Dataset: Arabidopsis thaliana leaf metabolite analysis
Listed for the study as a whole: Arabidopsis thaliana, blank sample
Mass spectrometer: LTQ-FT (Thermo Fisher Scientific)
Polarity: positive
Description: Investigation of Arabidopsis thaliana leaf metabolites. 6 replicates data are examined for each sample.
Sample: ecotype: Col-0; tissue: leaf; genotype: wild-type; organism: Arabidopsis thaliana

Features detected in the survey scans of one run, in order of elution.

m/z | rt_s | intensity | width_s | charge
1009.637 | 2879 | 3.9e4 | 11 | -
813.387 | 2879 | 2.8e4 | 5 | -
797.494 | 2880 | 3.6e4 | 14 | -
376.042 | 2880 | 1.8e4 | 30 | -
792.536 | 2884 | 1.3e4 | 10 | -
934.522 | 2885 | 2.8e4 | 38 | -
793.465 | 2885 | 2.1e4 | 5 | -
236.184 | 2886 | 3.6e4 | 5 | -
1151.499 | 2887 | 1.8e4 | 4 | -
1103.703 | 2892 | 2.4e4 | 12 | -
379.038 | 2893 | 1.7e4 | 5 | -
875.444 | 2893 | 1.6e4 | 9 | -
875.516 | 2895 | 2.2e4 | 15 | -
308.003 | 2896 | 2.1e4 | 18 | -
1125.628 | 2898 | 2.7e4 | 4 | -
609.264 | 2898 | 2.3e4 | 35 | -
1109.662 | 2898 | 2.0e4 | 8 | -
817.471 | 2899 | 2.0e4 | 5 | -
859.461 | 2900 | 2.3e4 | 15 | -
1122.646 | 2901 | 1.7e4 | 15 | -
878.496 | 2903 | 2.9e4 | 15 | -
1124.781 | 2903 | 1.3e4 | 8 | -
838.531 | 2904 | 3.3e4 | 14 | -
965.508 | 2905 | 1.8e4 | 7 | -
378.039 | 2905 | 1.3e4 | 12 | -
236.184 | 2906 | 2.9e4 | 12 | -
845.493 | 2908 | 4.4e4 | 17 | -
377.042 | 2908 | 1.6e4 | 12 | -
1121.640 | 2909 | 3.4e4 | 5 | -
909.518 | 2909 | 2.7e4 | 22 | -
845.464 | 2911 | 2.8e4 | 11 | -
235.182 | 2912 | 3.2e4 | 7 | -
873.460 | 2912 | 2.1e4 | 5 | -
889.491 | 2912 | 1.3e4 | 5 | -
307.996 | 2912 | 1.1e4 | 15 | -
829.526 | 2912 | 1.0e4 | 5 | -
1255.535 | 2913 | 1.7e4 | 10 | -
376.042 | 2913 | 1.4e4 | 11 | -
645.436 | 2915 | 4.1e4 | 19 | -
832.480 | 2916 | 2.7e4 | 22 | -
830.445 | 2916 | 2.4e4 | 15 | -
938.517 | 2916 | 2.3e4 | 46 | -
1121.641 | 2917 | 3.4e4 | 8 | -
613.410 | 2917 | 2.5e4 | 7 | -
311.001 | 2917 | 2.4e4 | 9 | -
308.003 | 2918 | 2.7e4 | 10 | -
309.004 | 2918 | 2.5e4 | 24 | -
646.439 | 2918 | 2.0e4 | 13 | -
799.460 | 2919 | 2.8e4 | 13 | -
666.603 | 2923 | 2.3e4 | 33 | -
881.413 | 2923 | 1.5e4 | 4 | -
830.445 | 2924 | 2.6e4 | 9 | -
807.488 | 2924 | 2.0e4 | 10 | -
876.517 | 2924 | 2.0e4 | 10 | -
376.042 | 2924 | 1.2e4 | 5 | -
889.492 | 2926 | 1.9e4 | 5 | -
939.603 | 2926 | 1.9e4 | 5 | -
904.512 | 2927 | 3.1e4 | 13 | -
953.426 | 2928 | 3.6e4 | 7 | -
848.485 | 2930 | 4.6e4 | 25 | -
311.995 | 2931 | 4.2e4 | 7 | -
377.041 | 2933 | 1.9e4 | 9 | -
905.524 | 2934 | 3.9e4 | 16 | -
236.184 | 2935 | 3.5e4 | 4 | -
666.604 | 2935 | 1.9e4 | 8 | -
310.000 | 2936 | 2.4e4 | 14 | -
876.481 | 2937 | 3.1e4 | 7 | -
876.517 | 2937 | 2.2e4 | 20 | -
1081.611 | 2938 | 3.1e4 | 36 | -
379.039 | 2938 | 1.7e4 | 28 | -
1223.989 | 2938 | 1.0e4 | 13 | -
909.519 | 2939 | 2.7e4 | 40 | -
877.495 | 2940 | 1.5e4 | 18 | -
847.452 | 2941 | 1.0e4 | 7 | -
610.293 | 2943 | 1.4e4 | 9 | -
309.004 | 2945 | 2.1e4 | 8 | -
376.042 | 2945 | 2.0e4 | 15 | -
841.471 | 2945 | 1.9e4 | 21 | -
830.446 | 2945 | 1.4e4 | 5 | -
1123.589 | 2945 | 1.3e4 | 9 | -
810.940 | 2946 | 1.3e4 | 5 | -
889.494 | 2946 | 1.2e4 | 5 | -
377.041 | 2947 | 1.8e4 | 8 | -
874.444 | 2949 | 4.6e4 | 9 | -
857.434 | 2950 | 3.4e4 | 5 | 1
953.434 | 2950 | 2.6e4 | 8 | -
853.514 | 2952 | 3.0e4 | 9 | -
934.523 | 2952 | 1.5e4 | 6 | -
1127.688 | 2952 | 1.4e4 | 7 | -
607.265 | 2953 | 2.2e4 | 28 | -
377.041 | 2961 | 2.1e4 | 11 | -
610.268 | 2961 | 1.0e4 | 6 | -
271.188 | 2962 | 1.6e4 | 13 | -
845.509 | 2962 | 1.1e4 | 9 | -
938.519 | 2963 | 1.5e4 | 8 | -
1065.638 | 2966 | 1.4e4 | 9 | -
236.184 | 2969 | 3.1e4 | 6 | -
1255.529 | 2969 | 1.4e4 | 9 | -
609.214 | 2969 | 7.9e3 | 8 | -
1103.703 | 2970 | 2.3e4 | 13 | -
876.516 | 2971 | 1.9e4 | 15 | -
379.039 | 2973 | 1.4e4 | 8 | -
845.444 | 2974 | 2.8e4 | 6 | -
1119.728 | 2974 | 2.3e4 | 18 | -
610.293 | 2975 | 2.3e4 | 12 | -
847.483 | 2975 | 2.0e4 | 9 | -
906.528 | 2975 | 1.4e4 | 10 | -
1122.643 | 2977 | 2.2e4 | 34 | -
857.409 | 2979 | 1.6e4 | 7 | -
993.536 | 2979 | 1.5e4 | 11 | -
1123.584 | 2980 | 1.3e4 | 8 | -
953.430 | 2984 | 2.7e4 | 7 | -
308.003 | 2985 | 2.2e4 | 15 | -
940.606 | 2985 | 1.6e4 | 8 | -
1123.588 | 2985 | 1.1e4 | 5 | -
937.512 | 2986 | 1.3e4 | 5 | -
1223.990 | 2987 | 1.9e4 | 14 | -
875.513 | 2988 | 4.5e4 | 11 | 1
917.488 | 2988 | 1.8e4 | 7 | -
841.470 | 2989 | 3.8e4 | 13 | -
904.510 | 2990 | 2.4e4 | 8 | -
309.993 | 2991 | 1.1e4 | 5 | -
842.475 | 2992 | 1.9e4 | 14 | -
376.042 | 2992 | 1.8e4 | 28 | -
934.646 | 2994 | 1.9e4 | 10 | -
873.496 | 2996 | 1.8e4 | 5 | -
311.001 | 3003 | 2.7e4 | 5 | -
1122.642 | 3003 | 2.3e4 | 12 | -
610.294 | 3003 | 2.0e4 | 4 | -
307.996 | 3003 | 1.8e4 | 13 | -
1103.702 | 3007 | 3.1e4 | 43 | -
378.039 | 3007 | 1.5e4 | 5 | -
1225.986 | 3008 | 2.2e4 | 5 | -
379.038 | 3009 | 3.0e4 | 7 | -
1251.152 | 3010 | 1.9e4 | 6 | -
917.487 | 3012 | 4.3e4 | 10 | -
376.042 | 3013 | 2.0e4 | 16 | -
859.480 | 3013 | 1.9e4 | 5 | -
307.995 | 3013 | 9.4e3 | 5 | -
845.445 | 3017 | 2.6e4 | 8 | -
236.184 | 3018 | 4.0e4 | 11 | -
953.443 | 3018 | 2.9e4 | 5 | -
311.997 | 3018 | 1.1e4 | 8 | -
824.516 | 3022 | 4.1e4 | 14 | -
934.646 | 3022 | 2.5e4 | 15 | -
380.032 | 3024 | 4.4e4 | 65 | -
1223.988 | 3025 | 3.0e4 | 18 | -
607.265 | 3025 | 2.7e4 | 14 | -
953.429 | 3025 | 2.5e4 | 8 | -
847.877 | 3025 | 1.7e4 | 9 | -
378.039 | 3025 | 1.7e4 | 11 | -
875.513 | 3026 | 3.5e4 | 8 | 1
553.595 | 3026 | 1.4e4 | 5 | -
903.508 | 3028 | 4.4e4 | 7 | -
1175.621 | 3029 | 1.9e4 | 5 | -
609.264 | 3031 | 2.7e4 | 31 | -
1219.994 | 3031 | 1.5e4 | 12 | -
311.001 | 3032 | 2.8e4 | 10 | -
1082.611 | 3032 | 2.0e4 | 8 | -
610.268 | 3033 | 1.8e4 | 6 | -
1256.533 | 3034 | 2.0e4 | 29 | -
1122.643 | 3034 | 1.8e4 | 12 | -
378.039 | 3034 | 1.6e4 | 7 | -
377.041 | 3035 | 2.9e4 | 11 | -
643.588 | 3035 | 1.3e4 | 4 | -
666.604 | 3038 | 3.0e4 | 24 | -
934.646 | 3038 | 2.0e4 | 22 | -
905.524 | 3039 | 2.2e4 | 26 | -
732.562 | 3039 | 1.7e4 | 5 | -
1221.991 | 3041 | 2.9e4 | 47 | -
309.993 | 3042 | 1.6e4 | 14 | -
736.491 | 3045 | 1.8e4 | 14 | -
235.182 | 3048 | 4.0e4 | 5 | -
1223.987 | 3048 | 2.3e4 | 23 | -
905.464 | 3048 | 1.6e4 | 6 | -
861.498 | 3049 | 3.5e4 | 12 | 1
884.537 | 3050 | 3.2e4 | 13 | -
376.042 | 3052 | 2.1e4 | 6 | -
1255.534 | 3053 | 3.7e4 | 46 | -
1122.645 | 3053 | 1.8e4 | 14 | -
309.004 | 3054 | 2.8e4 | 12 | -
939.602 | 3054 | 2.6e4 | 40 | -
1082.613 | 3057 | 2.5e4 | 7 | -
611.287 | 3059 | 4.1e4 | 25 | -
1175.618 | 3059 | 2.5e4 | 5 | -
1118.723 | 3064 | 4.4e4 | 68 | 1
308.003 | 3064 | 2.3e4 | 10 | -
609.291 | 3068 | 4.1e4 | 8 | -
879.412 | 3070 | 2.3e4 | 9 | -
878.421 | 3071 | 3.7e4 | 8 | -
1178.524 | 3071 | 2.6e4 | 8 | -
825.528 | 3071 | 2.2e4 | 16 | -
1125.629 | 3071 | 2.1e4 | 27 | -
825.424 | 3071 | 1.6e4 | 14 | -
641.454 | 3071 | 1.5e4 | 6 | -
379.038 | 3074 | 2.2e4 | 22 | -
1223.986 | 3075 | 2.6e4 | 6 | -
610.268 | 3075 | 1.1e4 | 4 | -
1141.659 | 3079 | 2.7e4 | 15 | -
310.000 | 3080 | 2.5e4 | 5 | -
